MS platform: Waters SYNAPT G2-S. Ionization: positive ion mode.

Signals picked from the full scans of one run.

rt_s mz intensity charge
69 255.096 1.1e3 -
69 251.102 9.9e2 -
69 146.082 9.9e2 -
69 449.717 9.6e2 -
69 200.128 8.0e2 -
69 321.082 7.6e2 -
69 234.088 4.7e2 -
69 282.101 4.0e2 -
70 359.037 7.9e3 -
70 126.055 2.6e3 -
70 375.114 2.4e3 -
70 127.124 2.4e3 -
70 167.032 1.6e3 -
70 261.144 1.4e3 -
70 212.053 1.4e3 -
70 198.124 1.3e3 -
70 315.155 7.4e2 -
70 462.196 6.9e2 -
70 138.019 6.8e2 -
70 278.066 5.8e2 -
70 300.143 4.7e2 -
71 175.108 8.0e3 -
71 215.139 5.9e3 -
71 193.100 4.8e3 -
71 115.087 4.5e3 -
71 200.103 2.9e3 -
71 230.139 2.6e3 1
71 171.113 2.0e3 -
71 129.103 1.9e3 -
71 221.081 1.8e3 -
71 453.078 1.8e3 -
71 302.067 1.4e3 -
71 204.123 1.3e3 -
71 139.087 1.1e3 -
71 260.197 1.0e3 -
71 301.085 9.7e2 -
71 261.108 9.6e2 -
71 316.138 7.4e2 -
71 224.128 5.9e2 -
71 316.102 5.4e2 -
